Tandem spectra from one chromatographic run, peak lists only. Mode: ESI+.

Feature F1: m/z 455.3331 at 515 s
85.101 15
98.978 16
108.998 13
118.072 17
133.063 14
138.102 13
138.135 13
140.067 14
146.060 14
161.025 14
171.060 12
231.023 14
237.112 12
280.319 14
289.299 12
400.133 15
412.365 12
455.335 100

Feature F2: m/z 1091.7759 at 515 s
128.848 4
184.069 4
198.058 5
400.022 4
455.334 8
456.334 6
459.301 8
531.409 6
538.928 5
542.356 6
546.392 100
546.479 8
547.395 52
548.402 19
548.483 4
550.415 5
568.371 5
765.541 4

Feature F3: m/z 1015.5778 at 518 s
204.083 12
303.117 12
379.283 29
380.278 23
381.296 16
522.384 12
546.387 12
547.397 14
561.010 12
590.351 23
637.298 13
658.844 14
659.282 100
660.278 26
661.289 29
670.215 14
745.447 13
781.526 12

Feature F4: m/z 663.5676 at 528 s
109.102 10
143.918 11
151.076 16
166.984 10
186.062 10
186.996 11
203.994 10
235.099 10
253.812 13
345.236 16
350.307 12
367.767 10
373.227 10
453.275 10
465.268 19
467.255 11
661.561 15
663.570 100

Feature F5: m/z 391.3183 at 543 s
81.881 11
95.084 11
96.058 11
96.071 15
128.141 11
146.051 11
149.019 15
155.011 11
156.997 14
172.109 11
174.155 13
174.987 11
183.116 14
195.143 10
219.160 11
307.315 13
389.300 13
391.316 100

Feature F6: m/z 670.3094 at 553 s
142.071 10
147.121 13
158.060 10
184.073 20
189.027 10
295.106 10
329.095 23
337.270 17
385.154 14
409.062 22
541.152 28
597.220 35
598.224 15
599.214 16
653.282 100
653.343 14
654.288 27
655.286 13

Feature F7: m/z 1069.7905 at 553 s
142.026 8
364.322 7
376.221 9
414.256 7
418.324 11
422.130 7
500.501 7
504.381 10
522.389 61
523.394 20
524.415 8
524.465 7
548.408 100
549.408 30
549.491 7
550.418 23
608.405 7
807.567 7

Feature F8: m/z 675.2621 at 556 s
86.100 15
149.130 15
184.074 100
192.009 17
213.056 14
233.951 15
258.904 14
280.119 15
308.184 15
308.222 20
339.289 16
407.186 17
480.404 16
481.395 16
531.313 24
598.186 16
655.291 16
675.264 28

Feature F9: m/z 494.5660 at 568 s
47.003 6
84.086 4
127.002 5
134.999 5
165.127 4
184.072 5
198.058 5
209.988 5
220.929 6
242.279 4
243.282 5
252.054 4
270.311 5
322.197 4
347.192 5
373.155 5
492.411 11
494.564 100

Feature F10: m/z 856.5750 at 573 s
124.999 3
177.111 3
184.074 17
185.077 4
260.080 4
263.153 4
267.997 3
305.982 3
322.019 4
367.314 3
407.316 6
418.174 4
457.318 4
597.603 3
853.684 4
854.687 5
854.729 3
856.575 100

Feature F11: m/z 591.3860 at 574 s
80.058 5
91.076 5
104.105 5
177.113 10
190.056 6
192.103 5
253.068 5
330.157 5
349.125 6
367.136 5
407.331 6
439.250 6
461.246 10
479.257 31
480.268 13
481.263 14
554.185 5
591.388 100

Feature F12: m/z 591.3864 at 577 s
115.082 9
133.084 10
136.091 12
139.050 8
170.130 9
208.077 11
219.069 9
249.093 9
279.165 9
351.129 9
367.142 10
479.261 14
480.267 10
517.309 10
517.375 8
531.315 10
558.010 8
591.384 100

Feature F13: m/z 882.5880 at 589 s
104.007 9
174.966 11
184.073 13
211.205 9
282.055 10
305.979 11
306.974 13
451.370 18
486.347 22
504.328 9
538.515 11
538.632 8
556.533 15
557.522 8
716.554 11
834.694 9
880.420 8
882.588 100

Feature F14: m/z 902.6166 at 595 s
104.102 7
177.119 6
203.137 6
232.291 6
340.124 7
391.260 6
445.379 6
502.290 7
531.149 7
545.344 7
561.378 6
602.507 7
625.519 6
627.528 9
687.551 6
753.835 6
900.586 9
902.619 100

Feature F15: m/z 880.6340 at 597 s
184.073 7
264.270 4
282.279 9
283.285 5
300.288 8
318.299 5
319.301 4
520.506 8
521.510 5
536.518 4
538.519 47
539.521 20
540.523 6
556.530 100
556.627 6
557.533 28
558.534 12
558.597 4

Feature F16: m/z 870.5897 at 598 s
86.096 4
95.045 4
184.070 11
203.137 4
453.056 4
465.232 4
524.503 4
543.544 4
556.851 4
625.464 3
685.623 4
779.638 5
812.526 4
812.583 4
863.518 4
867.494 4
868.616 6
870.591 100

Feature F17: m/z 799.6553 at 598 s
45.012 5
45.991 6
125.000 7
184.073 100
185.075 12
195.148 5
227.178 4
283.210 5
301.258 5
371.333 6
381.312 8
383.325 7
385.267 5
399.325 41
400.329 28
401.339 19
459.250 6
796.617 5

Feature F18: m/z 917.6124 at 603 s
107.051 15
415.175 100
416.179 17
471.239 45
472.241 15
527.298 42
528.305 41
563.228 26
581.236 41
582.239 29
619.285 20
620.292 14
637.299 29
675.351 18
693.362 34
694.364 17
731.401 16
749.425 16

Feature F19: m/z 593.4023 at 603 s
165.085 11
166.102 8
177.051 10
184.073 20
211.071 9
213.077 30
214.081 12
222.175 9
479.261 24
480.262 11
481.277 12
533.387 19
534.403 9
535.313 12
535.391 10
553.363 10
591.388 58
593.401 100

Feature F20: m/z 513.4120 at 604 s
85.031 8
147.014 8
149.055 8
178.178 7
190.124 9
241.211 8
269.111 8
269.246 15
270.247 8
270.278 12
280.086 8
288.313 8
298.308 8
317.321 9
491.263 7
494.560 8
510.579 11
513.413 100

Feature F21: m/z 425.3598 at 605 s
97.103 12
99.086 10
121.063 10
160.111 9
162.051 10
236.057 13
247.246 10
252.260 9
270.270 10
272.297 10
275.729 11
277.110 10
285.220 11
369.856 10
384.168 10
415.330 11
421.715 11
425.357 100

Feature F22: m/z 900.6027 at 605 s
169.118 7
184.075 8
219.181 6
249.128 6
303.987 8
310.138 6
341.295 7
375.189 7
449.248 8
583.460 8
603.498 9
641.188 7
706.391 7
763.005 7
763.577 8
786.565 7
897.643 6
900.600 100

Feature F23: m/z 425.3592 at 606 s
95.088 8
115.076 6
140.109 8
147.115 9
153.125 8
157.101 6
159.121 6
161.015 5
163.110 6
180.997 8
230.169 6
246.040 7
337.201 6
344.737 5
346.744 5
363.006 5
422.381 5
425.359 100

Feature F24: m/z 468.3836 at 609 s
90.981 5
109.041 5
135.112 5
152.060 6
155.013 5
168.999 5
193.132 5
201.103 5
215.217 6
227.265 6
412.323 5
421.955 5
430.329 5
462.349 5
465.238 6
466.402 9
466.529 5
468.384 100

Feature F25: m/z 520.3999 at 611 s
83.023 24
121.099 25
134.090 27
165.099 22
177.117 23
190.122 23
207.103 27
208.129 21
225.077 20
248.980 21
250.144 100
251.145 33
278.142 41
291.210 21
296.148 27
297.142 22
453.124 21
520.402 31

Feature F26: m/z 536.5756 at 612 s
101.058 9
109.033 8
138.056 19
161.096 7
168.065 8
186.076 7
203.897 8
236.170 8
241.086 8
256.263 8
264.264 13
266.252 8
281.292 24
282.279 10
304.128 8
352.341 8
384.218 7
536.575 100

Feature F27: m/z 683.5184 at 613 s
81.061 13
95.083 17
161.098 17
233.083 16
234.145 19
244.132 21
247.164 12
251.094 67
262.144 40
269.103 64
270.104 13
306.134 14
308.150 100
309.150 25
326.155 14
365.302 15
628.544 14
645.546 19

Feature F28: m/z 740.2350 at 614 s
98.985 16
146.982 14
184.074 100
323.130 14
347.052 13
361.281 13
365.028 27
409.255 17
449.102 26
507.364 14
544.411 13
557.452 14
588.078 13
645.398 13
699.207 81
700.207 18
701.213 88
702.208 20

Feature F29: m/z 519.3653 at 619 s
124.054 6
125.023 6
207.178 6
246.846 6
253.100 6
258.275 6
270.332 6
295.113 8
296.118 6
314.053 6
314.381 7
403.185 6
407.238 36
408.242 8
428.312 7
456.264 6
517.593 7
519.363 100

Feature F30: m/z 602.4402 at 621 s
161.061 24
179.069 18
207.063 73
225.075 100
226.079 17
226.110 11
227.086 16
244.086 13
281.138 19
337.196 18
376.177 12
433.245 15
490.309 17
491.320 14
493.274 12
545.375 19
600.418 27
602.439 62

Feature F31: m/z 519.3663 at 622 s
119.881 1
149.026 1
151.088 1
154.059 1
155.066 1
181.052 2
182.052 3
183.053 2
226.197 1
254.973 1
295.113 3
365.070 1
407.241 26
408.241 7
408.319 1
463.302 1
496.325 1
519.365 100

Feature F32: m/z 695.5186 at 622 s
228.140 7
246.149 7
256.132 10
274.145 32
275.151 5
292.155 13
302.136 11
303.141 7
320.148 100
321.151 19
322.153 6
338.158 11
359.207 5
376.214 9
377.221 6
394.223 6
640.449 5
693.462 7

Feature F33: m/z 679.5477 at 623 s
125.130 15
213.227 16
284.274 19
295.155 16
302.135 16
319.225 17
324.253 14
345.176 44
353.198 17
379.278 48
409.271 16
419.248 16
519.378 23
676.493 17
677.383 15
677.451 15
677.534 25
679.545 100

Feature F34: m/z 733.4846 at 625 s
68.046 4
107.084 5
125.003 9
143.909 6
172.065 5
184.073 100
185.078 7
213.163 5
217.155 5
272.267 4
450.681 5
526.294 5
543.335 4
621.379 4
673.465 6
730.521 6
731.518 5
733.483 31

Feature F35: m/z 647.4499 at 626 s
103.040 10
133.093 12
147.117 9
197.184 9
251.124 8
253.075 8
261.178 7
335.255 9
339.282 9
349.158 9
349.723 10
359.305 8
426.677 8
491.038 8
535.320 13
536.325 11
609.378 9
647.450 100

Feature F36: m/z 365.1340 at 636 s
121.072 32
157.102 47
163.077 53
187.086 34
240.121 100
251.121 45
260.176 50
281.195 33
282.319 31
287.109 35
305.173 40
323.176 49
336.355 34
345.317 38

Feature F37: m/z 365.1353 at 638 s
96.085 67
104.011 86
116.104 64
141.085 66
153.074 77
171.102 70
201.125 58
225.064 62
237.127 51
249.228 45
275.204 51
278.143 46
296.159 100
303.138 51
305.201 67
326.328 75
332.117 48
363.189 56

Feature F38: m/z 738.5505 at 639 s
63.040 7
125.001 10
164.989 9
165.132 7
181.066 9
184.074 40
239.059 8
244.207 8
293.170 8
521.362 8
615.171 8
665.346 9
672.456 10
680.470 8
683.491 9
717.636 7
735.565 12
738.549 100

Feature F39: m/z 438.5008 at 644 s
111.121 6
125.076 7
133.091 9
135.043 9
136.073 8
163.052 9
214.250 8
227.076 9
242.288 10
249.109 8
251.023 8
266.100 8
270.306 15
287.227 8
315.083 7
357.152 9
395.230 7
438.499 100

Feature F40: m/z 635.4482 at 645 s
89.059 12
137.069 17
166.102 9
169.090 11
189.087 9
195.996 10
204.176 11
224.862 9
521.325 13
521.394 9
523.323 17
546.356 9
576.492 38
632.502 10
632.929 9
633.428 34
633.513 19
635.448 100

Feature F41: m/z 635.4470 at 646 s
89.061 11
117.091 10
137.063 8
139.034 9
151.078 10
241.061 9
255.004 9
267.193 11
291.230 10
393.189 9
411.195 14
471.109 9
521.306 24
523.314 30
525.332 9
633.430 66
633.515 35
635.448 100

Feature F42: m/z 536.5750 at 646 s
79.930 6
109.101 9
124.085 7
165.894 7
217.166 6
266.735 6
280.264 7
284.295 11
298.270 8
321.178 7
327.201 7
356.322 6
371.180 6
381.402 6
385.321 7
469.316 6
534.273 7
536.578 100

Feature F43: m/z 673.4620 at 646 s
140.088 12
176.028 12
177.113 12
207.109 14
279.086 13
280.096 15
335.139 14
336.927 13
463.353 12
506.446 12
508.820 12
561.345 17
562.336 25
586.608 13
610.383 13
669.428 14
671.580 12
673.461 100

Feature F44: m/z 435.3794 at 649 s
98.988 77
120.967 87
152.988 63
185.891 72
194.014 83
225.094 56
228.225 80
239.148 77
241.231 86
329.207 52
337.179 63
365.172 100
375.219 44
391.342 63
425.150 42
433.217 65
433.271 70
433.375 72

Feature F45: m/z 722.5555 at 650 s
123.117 2
184.076 3
235.191 2
272.149 2
290.150 2
316.116 2
336.143 3
377.210 2
389.191 2
392.203 2
452.337 2
484.970 2
554.382 2
567.372 2
646.773 2
661.440 2
719.423 2
722.554 100

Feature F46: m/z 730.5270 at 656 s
193.099 24
227.133 21
231.086 23
235.099 28
239.092 24
251.094 26
261.078 47
279.087 100
279.118 26
294.135 21
297.097 72
307.154 26
353.157 30
392.287 22
409.226 44
618.386 22
728.518 24
730.526 56

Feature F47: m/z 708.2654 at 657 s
127.144 13
192.103 14
243.178 17
282.246 13
317.060 13
323.201 12
333.187 12
371.257 14
377.110 13
551.332 14
667.239 100
667.332 13
668.231 23
669.238 53
670.227 13
685.235 22
686.255 16
704.466 14

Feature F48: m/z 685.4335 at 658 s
123.046 8
159.044 9
177.103 8
182.092 9
249.138 8
251.071 10
260.096 10
264.267 15
264.303 13
265.274 8
295.116 18
339.297 13
380.196 9
411.285 9
426.316 9
466.938 9
608.769 9
685.435 100

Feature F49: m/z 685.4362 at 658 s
66.888 8
109.100 8
202.076 11
216.924 9
217.047 8
253.110 9
264.266 15
274.193 8
299.071 8
317.208 9
371.119 8
412.326 9
495.325 8
544.862 8
627.356 9
666.455 8
683.523 33
685.433 100

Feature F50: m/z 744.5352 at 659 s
86.102 11
109.108 16
124.090 10
164.006 12
184.073 44
184.098 11
187.079 14
213.094 10
251.091 100
269.103 30
270.102 15
575.378 11
630.395 11
684.522 16
703.460 10
742.519 25
742.597 10
744.540 79

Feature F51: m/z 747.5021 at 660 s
84.101 14
87.043 14
148.083 13
184.070 61
205.085 19
232.049 13
251.093 75
252.093 21
269.103 27
381.226 14
545.005 15
632.413 16
687.489 28
688.484 15
743.523 15
744.535 48
745.537 40
747.501 100

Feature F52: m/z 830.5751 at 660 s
166.097 16
295.117 17
297.132 11
328.145 10
334.165 13
355.133 15
375.159 12
380.254 12
521.517 10
582.912 11
650.625 11
766.573 11
768.539 14
769.510 18
770.560 12
771.567 15
828.555 36
830.570 100

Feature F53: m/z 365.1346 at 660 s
119.094 55
150.030 68
158.100 68
165.053 100
177.164 68
211.108 84
238.283 58
240.131 91
241.157 64
262.149 45
275.138 49
317.711 35
348.167 65
363.291 48

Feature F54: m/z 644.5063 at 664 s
137.058 17
149.061 12
163.076 12
167.068 15
181.050 23
190.023 13
191.070 14
193.048 24
195.064 16
209.077 19
211.058 37
213.077 100
235.058 19
253.070 44
254.078 12
327.139 16
343.206 14
535.323 27

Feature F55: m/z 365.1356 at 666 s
80.950 94
90.977 93
105.035 51
145.106 100
151.030 60
158.962 56
173.133 64
183.186 86
185.077 73
223.059 71
248.138 51
283.115 44
305.204 63
306.118 86
309.991 64
332.103 51
348.190 67
363.225 57

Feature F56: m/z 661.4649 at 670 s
128.035 5
177.066 4
198.086 4
207.064 8
225.075 8
226.078 5
280.120 4
365.135 4
377.191 4
437.217 7
439.217 4
549.340 35
550.343 12
601.438 5
602.451 6
658.509 15
659.525 5
661.465 100

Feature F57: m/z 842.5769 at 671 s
159.096 13
167.008 14
201.106 17
255.990 13
261.110 14
279.106 13
300.028 14
318.182 14
346.169 16
364.176 32
365.175 20
389.172 13
547.161 13
629.000 15
725.589 13
784.580 13
839.632 15
842.577 100

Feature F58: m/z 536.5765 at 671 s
125.026 16
133.084 17
168.037 16
176.062 18
182.971 15
193.050 20
235.969 16
256.260 21
262.870 18
264.847 17
270.280 17
283.336 17
285.294 16
295.903 16
367.170 20
439.393 16
476.306 16
536.576 100

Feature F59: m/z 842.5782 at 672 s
123.091 6
147.014 7
155.179 6
165.110 7
199.146 8
213.077 7
281.849 6
293.167 6
334.143 7
346.164 15
347.171 10
364.179 19
365.180 12
369.051 7
478.326 7
510.253 7
782.565 16
842.580 100

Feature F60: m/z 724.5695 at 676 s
110.069 9
146.985 11
149.138 10
225.076 9
226.951 9
270.094 9
316.235 9
361.278 8
365.268 8
382.216 8
470.346 11
512.364 14
542.475 10
657.331 8
666.528 11
715.142 8
722.546 13
724.568 100

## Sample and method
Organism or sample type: Homo sapiens
Acquired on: maXis
Preparation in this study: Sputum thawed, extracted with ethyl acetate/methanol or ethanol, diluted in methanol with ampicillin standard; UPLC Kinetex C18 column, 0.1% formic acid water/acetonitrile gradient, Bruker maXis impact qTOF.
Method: C18 reversed-phase, positive ESI, maXis qTOF
Material: sputum
Title: Cross Sectional CF Sputum Samples
Keywords: cystic fibrosis, sputum
